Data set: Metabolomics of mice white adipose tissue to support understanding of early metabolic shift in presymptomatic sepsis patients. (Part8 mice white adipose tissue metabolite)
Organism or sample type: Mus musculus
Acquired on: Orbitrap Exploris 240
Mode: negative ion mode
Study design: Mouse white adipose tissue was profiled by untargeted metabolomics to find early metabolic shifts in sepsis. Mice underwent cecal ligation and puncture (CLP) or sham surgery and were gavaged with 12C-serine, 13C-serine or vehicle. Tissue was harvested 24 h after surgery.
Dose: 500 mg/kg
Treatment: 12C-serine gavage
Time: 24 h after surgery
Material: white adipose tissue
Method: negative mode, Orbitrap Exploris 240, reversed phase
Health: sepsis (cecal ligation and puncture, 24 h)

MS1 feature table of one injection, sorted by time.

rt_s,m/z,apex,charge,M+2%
242,230.047,4.1e4,-,-
242,393.202,4.0e4,-,-
242,527.163,3.9e4,-,-
242,242.091,3.8e4,-,-
242,89.941,3.7e4,-,-
242,548.939,3.7e4,-,-
242,383.232,3.7e4,-,-
242,443.221,3.6e4,-,-
242,320.864,3.5e4,-,-
242,256.119,3.5e4,-,-
242,335.055,3.4e4,-,-
242,258.085,3.3e4,-,-
242,442.017,3.2e4,-,-
242,577.942,3.2e4,-,-
242,289.029,3.1e4,-,-
242,377.223,3.1e4,-,-
242,329.099,3.0e4,-,-
242,273.049,3.0e4,-,-
242,239.088,3.0e4,-,-
242,638.310,2.8e4,-,-
242,309.071,2.7e4,-,-
242,143.935,1.4e5,-,-
242,265.015,1.1e5,-,-
242,493.211,1.0e5,-,-
242,240.076,7.9e4,-,-
242,369.189,6.1e4,-,-
242,447.205,4.5e4,-,-
242,143.952,3.9e4,-,-
242,140.150,3.7e4,-,-
242,293.082,3.3e4,-,-
242,604.949,2.9e4,-,-
243,378.212,1.0e5,-,-
243,274.038,7.7e4,-,-
243,343.031,6.5e4,-,-
243,424.217,6.4e4,-,-
243,330.072,5.6e4,-,-
243,283.061,4.4e4,-,-
243,352.053,4.1e4,-,-
243,193.877,3.6e4,-,-
243,203.889,3.3e4,-,-
243,443.004,3.1e4,-,-
243,314.035,2.7e4,-,-
244,164.836,8.1e4,-,-
244,187.861,7.7e4,-,-
244,183.848,5.0e4,-,-
244,185.947,3.2e4,-,-
244,185.845,2.9e4,-,-
244,106.944,2.9e4,-,-
244,605.938,2.7e4,-,-
244,339.838,5.4e4,-,-
245,98.907,5.3e4,-,-
245,212.882,3.1e4,-,-
246,133.907,1.1e5,-,-
247,275.919,9.2e4,-,-
247,343.995,8.7e4,1,-
247,155.910,5.7e4,-,-
247,224.921,3.3e4,-,-
247,143.884,7.6e4,-,-
247,216.869,3.6e4,-,-
247,195.907,2.9e4,-,-
249,133.907,1.2e5,-,-
249,189.871,1.1e5,-,-
249,265.890,8.4e4,-,-
249,342.825,3.0e4,-,-
250,213.873,1.2e5,-,-
250,252.916,1.1e5,-,-
250,91.912,9.2e4,-,-
250,220.909,7.5e4,-,-
250,242.887,7.4e4,-,-
250,169.907,6.4e4,-,-
250,210.879,5.3e4,-,-
250,145.881,4.7e4,-,-
250,119.908,4.7e4,-,-
250,171.879,4.5e4,-,-
250,295.882,4.3e4,-,-
250,157.863,4.2e4,-,-
250,244.884,4.1e4,-,-
250,159.860,3.5e4,-,-
250,88.933,2.9e4,-,-
250,102.934,6.8e4,-,-
250,496.790,5.0e4,1,-
251,236.930,1.3e5,-,-
251,162.893,1.1e5,-,-
251,159.894,7.5e4,-,-
251,156.895,6.9e4,-,-
251,190.888,4.7e4,-,-
251,263.866,4.3e4,-,-
251,161.926,3.9e4,-,-
251,188.888,3.1e4,-,-
251,187.889,3.0e4,-,-
251,192.890,2.8e4,-,-
252,158.893,4.0e4,-,-
252,654.720,3.6e4,-,-
252,315.864,3.6e4,-,-
252,646.686,3.4e4,-,-
252,656.715,1.5e5,1,12
252,465.787,1.4e5,1,-
252,164.895,5.6e4,-,-
252,148.919,5.3e4,-,-
252,611.718,5.0e4,1,39
